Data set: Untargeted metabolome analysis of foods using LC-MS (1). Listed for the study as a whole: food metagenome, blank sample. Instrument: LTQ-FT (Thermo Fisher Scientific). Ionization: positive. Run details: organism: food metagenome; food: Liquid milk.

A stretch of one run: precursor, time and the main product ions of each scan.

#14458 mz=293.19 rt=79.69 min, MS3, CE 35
+++ >20%: m/z 121.064 167.282 183.130 196.870 235.366 251.564 275.264
++ 5-20%: m/z 105.129 152.997 177.261

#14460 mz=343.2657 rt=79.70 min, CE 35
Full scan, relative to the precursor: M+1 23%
+++ >20%: m/z 325.265
+ <5%: m/z 243.010 307.309

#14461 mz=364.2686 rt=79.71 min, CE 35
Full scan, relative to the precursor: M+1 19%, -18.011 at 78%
+++ >20%: m/z 137.020 237.239 251.302 254.971 346.188
++ 5-20%: m/z 123.039 151.191 305.116 315.046 323.141 326.213

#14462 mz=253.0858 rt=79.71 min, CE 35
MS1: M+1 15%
+++ >20%: m/z 151.004 197.015 235.227
++ 5-20%: m/z 80.925 95.013 102.961 123.111 127.053 129.074 161.052 175.095 189.132 195.130 208.967 211.210 223.176 238.147 240.852
+ <5%: m/z 82.920

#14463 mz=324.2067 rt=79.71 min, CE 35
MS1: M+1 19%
+++ >20%: m/z 268.158
+ <5%: m/z 212.170 306.126

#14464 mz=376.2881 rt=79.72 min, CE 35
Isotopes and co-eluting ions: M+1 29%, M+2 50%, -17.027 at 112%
+++ >20%: m/z 151.005 327.299 341.190 359.294
++ 5-20%: m/z 191.087 201.199 219.206 243.221 253.952 325.655 330.147
+ <5%: m/z 141.160 168.822 184.871 188.125 306.227 340.054

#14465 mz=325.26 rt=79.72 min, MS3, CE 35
+++ >20%: m/z 247.130 307.181
++ 5-20%: m/z 108.813 154.999 157.028 159.178 199.251
+ <5%: m/z 110.571 123.116 129.035 131.202 137.109 142.941 149.102 181.199 185.022 205.181 211.213 225.109 243.178 283.200 297.316

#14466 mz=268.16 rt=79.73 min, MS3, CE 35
+++ >20%: m/z 212.038
+ <5%: m/z 160.106 183.918 252.174

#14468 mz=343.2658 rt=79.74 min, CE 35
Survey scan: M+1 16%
+++ >20%: m/z 325.253
+ <5%: m/z 136.831 307.214

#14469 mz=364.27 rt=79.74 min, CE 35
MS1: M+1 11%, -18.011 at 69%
+++ >20%: m/z 127.163 134.901 147.045 150.944 206.903 216.878 224.812 234.785 278.327 301.364 305.010 315.203 323.185 328.712 346.299 347.220
++ 5-20%: m/z 119.022 124.926 178.980 221.197 283.034 313.229

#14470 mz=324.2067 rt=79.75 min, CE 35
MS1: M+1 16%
+++ >20%: m/z 268.257
+ <5%: m/z 211.974 308.373

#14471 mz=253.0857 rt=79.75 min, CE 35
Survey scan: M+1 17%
+++ >20%: m/z 96.006 141.029 147.091 151.062 151.881 152.935 155.105 177.200 191.038 197.133 217.267 223.229 234.933
++ 5-20%: m/z 126.835 128.936 195.212

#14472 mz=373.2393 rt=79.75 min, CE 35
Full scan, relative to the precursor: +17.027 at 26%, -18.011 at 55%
+++ >20%: m/z 279.281 355.252
++ 5-20%: m/z 153.052 214.992 225.037 247.284 261.280 265.220 281.077 327.362 331.170 364.377
+ <5%: m/z 116.989 140.969 150.985 211.179 219.266 288.060 309.140 337.301 339.051 341.416

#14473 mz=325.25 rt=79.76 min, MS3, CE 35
+++ >20%: m/z 168.934 225.060 247.335 307.350
++ 5-20%: m/z 95.037 171.136 172.942 183.054 184.733 195.186 209.312 211.152 289.358
+ <5%: m/z 108.725 128.930 137.021 151.125 156.931 158.644 215.113 223.083 278.917

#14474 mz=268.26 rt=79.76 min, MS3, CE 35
+++ >20%: m/z 212.111
+ <5%: m/z 149.012 183.921 197.142 198.259 252.139

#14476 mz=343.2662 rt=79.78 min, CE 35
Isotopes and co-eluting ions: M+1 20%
+++ >20%: m/z 325.325
+ <5%: m/z 246.761 307.321

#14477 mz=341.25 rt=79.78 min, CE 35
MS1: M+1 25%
+++ >20%: m/z 323.242
+ <5%: m/z 135.121 141.126 163.130 183.109 189.157 196.907 202.983 217.037 254.961 257.300 295.146 299.208 305.370

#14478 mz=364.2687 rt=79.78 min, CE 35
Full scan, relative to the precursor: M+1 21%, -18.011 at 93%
+++ >20%: m/z 137.088 305.149 328.976 346.210 347.212
++ 5-20%: m/z 201.231 213.034 235.264 245.209 287.278 315.071 343.126
+ <5%: m/z 108.858 141.056 149.105 197.213 202.983 267.271

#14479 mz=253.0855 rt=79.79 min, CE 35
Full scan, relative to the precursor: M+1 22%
+++ >20%: m/z 151.075 155.068 175.019 189.238 193.067 196.973 217.202 225.158 235.275 238.110 244.279
++ 5-20%: m/z 85.091 103.097 115.138 122.936 124.928 132.940 180.041 184.135 207.213 232.965
+ <5%: m/z 190.884

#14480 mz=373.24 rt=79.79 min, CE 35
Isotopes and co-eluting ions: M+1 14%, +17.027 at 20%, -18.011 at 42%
+++ >20%: m/z 283.347 355.287
++ 5-20%: m/z 159.135 203.007 213.195 265.275 279.285 280.930 327.132 329.127 337.235
+ <5%: m/z 155.117 169.170 170.943 175.024 184.957 188.972 271.222 278.194 295.152 313.093 323.844

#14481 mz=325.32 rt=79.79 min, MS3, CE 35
+++ >20%: m/z 247.200 307.250
++ 5-20%: m/z 108.742 123.001 135.236 137.047 157.032 159.071 169.007 183.072 207.185 210.984 225.038 241.120 248.902
+ <5%: m/z 121.178 145.026 214.913 219.222 239.191 251.423 283.381

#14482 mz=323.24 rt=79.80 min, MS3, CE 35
+++ >20%: m/z 169.141 197.135 245.387 305.466
++ 5-20%: m/z 107.195 116.893 130.964 148.991 154.857 157.222 167.073 183.094 195.210 213.364 241.178 247.325 259.299 267.464 287.466 303.373
+ <5%: m/z 141.012 173.172

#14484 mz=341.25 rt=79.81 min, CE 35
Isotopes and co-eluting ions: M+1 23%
+++ >20%: m/z 323.253
+ <5%: m/z 121.045 135.050 145.091 147.046 149.165 158.965 161.062 163.059 202.997 211.077 247.106 295.112 297.266 299.146

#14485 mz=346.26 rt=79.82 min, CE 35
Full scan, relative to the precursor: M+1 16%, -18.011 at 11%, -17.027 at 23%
+++ >20%: m/z 173.183 181.149 189.038 191.153 196.896 206.014 224.802 233.187 251.244 253.314 275.223 310.180 328.399 329.114
++ 5-20%: m/z 122.074 128.961 135.125 179.204 211.070 292.849 310.872 318.352

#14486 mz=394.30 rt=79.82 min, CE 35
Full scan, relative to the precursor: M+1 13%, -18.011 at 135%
+++ >20%: m/z 133.781 341.542

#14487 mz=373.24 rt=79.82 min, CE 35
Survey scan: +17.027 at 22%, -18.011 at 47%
+++ >20%: m/z 279.116 355.186
++ 5-20%: m/z 132.009 161.066 215.156 235.135 265.321 281.176 283.323 309.130 325.266 327.100 337.033 341.123 356.207 364.354
+ <5%: m/z 142.977 146.992 213.994 246.220 311.742 324.011

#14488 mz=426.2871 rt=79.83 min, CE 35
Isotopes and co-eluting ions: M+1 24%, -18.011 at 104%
+++ >20%: m/z 173.162 367.258 373.360 390.963 408.212 409.040
++ 5-20%: m/z 141.133 241.055 246.280 281.053 381.142 384.983

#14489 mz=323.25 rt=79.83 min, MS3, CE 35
+++ >20%: m/z 108.825 245.621 305.241
++ 5-20%: m/z 107.167 135.060 146.890 149.099 153.241 162.882 177.159 185.273 197.296 211.424 227.001 237.572 239.342 244.895 247.079 277.317 281.387 287.331 293.154

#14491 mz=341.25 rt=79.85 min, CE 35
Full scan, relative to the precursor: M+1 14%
+++ >20%: m/z 323.275
+ <5%: m/z 109.096 135.012 147.060 149.174 163.175 211.063 231.126 247.263 297.301 299.289 305.267 341.251

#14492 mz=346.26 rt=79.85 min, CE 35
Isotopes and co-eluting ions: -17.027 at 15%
+++ >20%: m/z 235.267 253.130 275.104 279.275 297.029 302.137 310.238 311.035 315.312 327.963 329.136
++ 5-20%: m/z 131.070 149.169 169.149 182.852 191.204 196.928 203.021 213.218 241.218 243.882 282.035

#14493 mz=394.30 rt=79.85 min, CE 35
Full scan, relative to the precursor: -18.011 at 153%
+++ >20%: m/z 153.140 300.716 323.351 350.269

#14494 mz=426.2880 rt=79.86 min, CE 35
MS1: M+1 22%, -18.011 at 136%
+++ >20%: m/z 408.347 409.140 417.091
++ 5-20%: m/z 142.944 148.957 227.272 243.211 267.318 310.110 311.052 354.057 354.791 373.241 385.119 389.966 409.754
+ <5%: m/z 161.083 334.200

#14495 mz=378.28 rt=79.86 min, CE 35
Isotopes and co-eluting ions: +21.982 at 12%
+++ >20%: m/z 294.324 329.061 334.326 360.319 362.386
++ 5-20%: m/z 135.139 197.096 205.167 250.112 251.167 273.087 337.312 361.337

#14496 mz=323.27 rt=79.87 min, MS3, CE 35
+++ >20%: m/z 129.080 145.047 156.930 163.178 167.145 168.851 179.238 183.002 198.988 247.294 249.233 281.291 305.233
++ 5-20%: m/z 148.876 160.919 176.910 205.058 211.018 276.790 277.454 285.269 287.540

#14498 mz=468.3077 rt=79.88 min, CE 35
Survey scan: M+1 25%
+++ >20%: m/z 184.122 450.464

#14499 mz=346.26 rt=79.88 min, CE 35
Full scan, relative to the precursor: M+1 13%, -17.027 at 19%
+++ >20%: m/z 153.046 178.936 190.804 199.104 237.230 253.065 275.211 293.352 295.271 310.201 311.018 328.215 329.047
++ 5-20%: m/z 180.898 197.070 205.260 216.989 221.263 228.911 267.117 296.978 314.392

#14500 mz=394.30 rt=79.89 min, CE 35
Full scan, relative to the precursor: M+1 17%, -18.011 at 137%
+++ >20%: m/z 151.927 262.138 289.023 323.334 341.352 350.242 353.318 358.976 363.332 371.025 376.164 377.328
++ 5-20%: m/z 124.876 215.066 237.201 242.882 329.122

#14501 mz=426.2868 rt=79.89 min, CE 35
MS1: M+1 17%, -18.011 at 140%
+++ >20%: m/z 195.114 303.228 345.161 362.443 373.189 381.413 385.051 408.337 409.127 411.181 416.877
++ 5-20%: m/z 134.843 160.165 181.127 190.960 198.012 255.277 305.228 367.355 370.186 382.022 390.007

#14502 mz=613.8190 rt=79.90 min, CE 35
+++ >20%: m/z 311.894 568.466 595.855 596.562
++ 5-20%: m/z 349.146 416.663 442.542 500.440 550.208 553.344 577.263 597.369
+ <5%: m/z 508.370

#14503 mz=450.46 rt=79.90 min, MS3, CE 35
+++ >20%: m/z 391.244
+ <5%: m/z 162.957 180.996 210.932

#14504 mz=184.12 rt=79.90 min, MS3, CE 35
+++ >20%: m/z 85.991 125.003
++ 5-20%: m/z 59.923
+ <5%: m/z 70.975

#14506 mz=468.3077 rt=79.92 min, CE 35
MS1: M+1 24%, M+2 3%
+++ >20%: m/z 184.156 450.421
+ <5%: m/z 258.115

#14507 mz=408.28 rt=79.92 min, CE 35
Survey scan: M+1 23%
+++ >20%: m/z 146.881 149.083 195.145 205.179 241.198 247.029 287.135 297.046 313.131 322.966 337.359 358.038

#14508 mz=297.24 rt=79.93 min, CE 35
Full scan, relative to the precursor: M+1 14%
+++ >20%: m/z 279.201
++ 5-20%: m/z 196.938 239.167 261.232
+ <5%: m/z 120.955 126.894 148.845 155.098 166.983 182.807 185.174 187.004 210.909 219.044 237.160 251.026 252.891 255.315 256.001 269.292 280.915 288.067

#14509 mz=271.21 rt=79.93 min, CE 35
+++ >20%: m/z 253.198
++ 5-20%: m/z 128.999 170.860 193.118 235.065
+ <5%: m/z 80.870 94.981 97.016 120.851 123.080 140.993 143.003 147.132 155.023 156.803 168.979 211.004 225.042

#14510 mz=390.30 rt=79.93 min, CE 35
+++ >20%: m/z 341.344 359.051
++ 5-20%: m/z 355.271
+ <5%: m/z 235.262 267.127 277.214 295.138 325.269 337.149 362.128 371.963

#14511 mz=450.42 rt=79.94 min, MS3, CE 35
+++ >20%: m/z 391.234
++ 5-20%: m/z 181.066 255.295
+ <5%: m/z 163.093 211.058 240.356 267.327

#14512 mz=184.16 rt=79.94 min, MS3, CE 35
+++ >20%: m/z 85.987 125.112
++ 5-20%: m/z 60.006 103.935 184.161
+ <5%: m/z 70.946

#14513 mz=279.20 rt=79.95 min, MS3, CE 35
+++ >20%: m/z 137.026 165.142 203.313 221.210 243.211 261.363
++ 5-20%: m/z 92.912 95.072 97.117 111.024 120.984 135.013 149.147 155.146 161.252 167.159 175.282 180.686 185.199 201.144 223.346 237.269

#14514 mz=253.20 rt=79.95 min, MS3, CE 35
+++ >20%: m/z 128.964 141.247 154.824 170.923 193.029 225.165 235.271

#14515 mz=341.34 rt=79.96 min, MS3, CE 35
+++ >20%: m/z 323.426
++ 5-20%: m/z 247.356
+ <5%: m/z 135.053 147.083 160.917 165.193 175.258 189.052 194.031 203.131 205.266 216.938 230.932 269.337 299.373 305.273 313.604

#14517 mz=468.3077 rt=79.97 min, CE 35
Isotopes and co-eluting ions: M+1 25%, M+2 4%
+++ >20%: m/z 183.972 450.446

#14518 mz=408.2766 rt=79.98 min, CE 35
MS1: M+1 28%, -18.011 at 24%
+++ >20%: m/z 227.072 323.324 341.306 358.880 372.425 380.172 390.410
++ 5-20%: m/z 137.006 146.959 149.050 211.021 223.224 279.214 282.180 297.344 299.183 342.826 352.369 362.371 367.332 373.270
+ <5%: m/z 235.922

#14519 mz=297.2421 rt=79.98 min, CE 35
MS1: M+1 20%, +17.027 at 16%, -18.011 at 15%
+++ >20%: m/z 279.228
++ 5-20%: m/z 197.100
+ <5%: m/z 109.070 121.001 153.007 169.038 183.008 187.117 213.088 237.209 251.284 255.084 261.198 288.237

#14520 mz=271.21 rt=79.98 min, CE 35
+++ >20%: m/z 253.153
++ 5-20%: m/z 143.096 146.828 156.882
+ <5%: m/z 123.159 129.026 169.038 171.051 182.952 189.062 194.036 225.272

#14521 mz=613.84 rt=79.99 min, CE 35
+++ >20%: m/z 348.752 446.429 479.056 525.331 550.044 577.921 581.749 585.066 594.991 596.173
++ 5-20%: m/z 268.971 321.121 518.407

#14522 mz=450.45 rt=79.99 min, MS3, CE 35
+++ >20%: m/z 391.364
++ 5-20%: m/z 255.331
+ <5%: m/z 162.905 181.020 193.198 211.048 221.812 405.642

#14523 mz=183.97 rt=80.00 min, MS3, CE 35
+++ >20%: m/z 59.961 85.992 125.066

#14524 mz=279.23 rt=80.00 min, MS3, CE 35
+++ >20%: m/z 95.005 133.029 135.115 147.171 155.269 161.186 167.089 169.049 203.459 209.243 219.205 221.178 237.325 243.320 260.234 261.301
++ 5-20%: m/z 111.001 129.276 163.092 165.176 179.097 183.101

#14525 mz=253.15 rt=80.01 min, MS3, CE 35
+++ >20%: m/z 110.926 141.021 155.147 185.007 191.402 211.125 225.048 235.010
++ 5-20%: m/z 100.929 129.046 157.030 170.917 183.328
